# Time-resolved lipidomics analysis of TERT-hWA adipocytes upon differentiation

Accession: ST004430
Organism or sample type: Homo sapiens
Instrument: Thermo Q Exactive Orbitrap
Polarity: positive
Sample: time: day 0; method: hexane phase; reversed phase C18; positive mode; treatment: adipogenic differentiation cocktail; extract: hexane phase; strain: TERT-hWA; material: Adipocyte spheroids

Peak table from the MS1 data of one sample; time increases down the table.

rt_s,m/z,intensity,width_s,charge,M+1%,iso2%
1002,272.9416,3.9e4,32,-,-,-
1005,397.1842,5.1e4,120,-,-,-
1005,431.2380,4.5e4,29,-,-,-
1007,385.1541,6.8e4,358,-,-,-
1007,536.8038,4.9e4,67,-,-,-
1007,513.3720,4.3e4,29,-,-,-
1007,318.2281,4.2e4,24,-,-,-
1007,285.2429,4.2e4,21,-,-,-
1007,381.3414,4.1e4,37,-,-,-
1010,261.1313,4.9e4,72,-,-,-
1010,326.2543,4.1e4,27,-,-,-
1010,352.2339,4.1e4,19,-,-,-
1010,265.1051,4.0e4,16,-,-,-
1010,365.3462,3.6e4,21,-,-,-
1013,1032.7740,5.7e4,208,-,-,-
1013,293.2100,4.8e4,37,-,-,-
1013,563.8224,4.3e4,112,-,-,-
1013,954.7571,4.2e4,27,-,-,-
1015,632.6347,1.5e5,13,1,47,-
1015,920.3132,1.4e5,11,1,83,76
1015,688.6015,1.4e5,16,-,-,-
1015,327.3820,5.0e4,19,-,-,-
1015,309.2838,4.4e4,43,-,-,-
1018,402.3585,5.2e4,80,-,-,-
1018,427.8473,4.8e4,96,-,-,-
1018,674.7755,4.3e4,59,-,-,-
1018,322.2229,4.2e4,29,-,-,-
1018,258.2069,3.8e4,21,-,-,-
1018,557.8640,3.2e4,16,-,-,-
1021,737.5744,1.8e5,13,1,50,-
1021,732.6184,1.2e5,13,-,-,-
1021,317.1361,5.5e4,155,-,-,-
1026,721.5786,9.3e4,11,-,-,-
1026,355.2818,5.3e4,32,-,-,-
1026,279.1803,3.8e4,29,-,-,-
1029,699.5963,8.1e4,11,-,-,-
1029,274.1714,5.0e4,72,-,-,-
1029,368.4256,4.5e4,94,-,-,-
1031,968.7176,1.5e5,14,1,76,-
1031,750.6399,9.6e4,14,-,-,-
1031,664.6613,8.2e4,14,-,-,-
1031,686.6431,8.1e4,30,-,-,-
1031,432.9191,4.1e4,30,-,-,-
1034,996.7483,1.6e5,11,1,93,-
1034,1042.7513,1.5e5,14,1,82,-
1034,909.6390,1.1e5,11,-,-,-
1034,1030.7141,9.5e4,11,-,-,-
1034,946.5850,7.4e4,22,-,-,-
1034,300.1138,4.1e4,53,-,-,-
1034,283.1756,3.9e4,59,-,-,-
1034,507.8602,3.8e4,19,-,-,-
1037,393.2884,7.3e4,168,-,-,-
1037,480.1586,5.0e4,62,-,-,-
1037,536.8789,4.3e4,35,-,-,-
1042,924.6518,1.3e5,27,1,77,-
1042,271.2272,4.3e4,24,-,-,-
1045,929.6072,1.8e5,16,1,91,-
1045,945.5810,7.6e4,35,-,-,-
1048,470.8127,5.8e4,312,-,-,-
1048,300.1810,5.0e4,358,-,-,-
1048,272.9416,4.4e4,40,-,-,-
1048,285.2427,3.8e4,24,-,-,-
1048,267.2320,3.7e4,35,-,-,-
1050,427.8473,5.2e4,102,-,-,-
1050,431.2382,4.5e4,72,-,-,-
1050,375.2144,4.0e4,19,-,-,-
1053,987.6850,1.2e5,13,1,64,-
1053,590.3981,4.9e4,70,-,-,-
1053,426.8420,4.6e4,21,-,-,-
1053,276.1810,4.4e4,131,-,-,-
1053,693.8373,4.0e4,16,-,-,-
1053,1042.8019,4.0e4,24,-,-,-
1056,368.8719,3.9e4,35,-,-,-
1058,834.2409,4.3e4,32,-,-,-
1061,327.3820,4.8e4,91,-,-,-
1061,311.2207,4.0e4,40,-,-,-
1061,489.8769,3.9e4,51,-,-,-
1064,672.7785,4.7e4,56,-,-,-
1066,480.1586,4.9e4,59,-,-,-
1069,1072.7408,6.0e4,22,1,95,-
1069,318.2279,5.0e4,30,-,-,-
1069,321.2060,4.3e4,32,-,-,-
1072,409.2723,5.4e4,173,-,-,-
1072,283.1756,4.1e4,24,-,-,-
1072,672.5266,3.8e4,24,-,-,-
1074,252.2174,4.8e4,126,-,-,-
1074,351.1784,4.1e4,43,-,-,-
1077,1128.3178,1.9e5,11,1,108,-
1077,326.2544,4.0e4,45,-,-,-
1077,457.3504,3.6e4,32,-,-,-
1080,504.8613,4.7e4,32,-,-,-
1080,344.1860,4.3e4,19,-,-,-
1080,253.1051,4.2e4,16,-,-,-
1080,322.2956,4.1e4,32,-,-,-
1082,562.5209,4.8e4,22,-,-,-
1082,336.2386,3.5e4,19,-,-,-
1085,984.7444,1.5e5,13,1,76,-
1085,353.1576,5.6e4,70,-,-,-
1085,310.2007,4.7e4,45,-,-,-
1088,271.2272,3.5e4,22,-,-,-
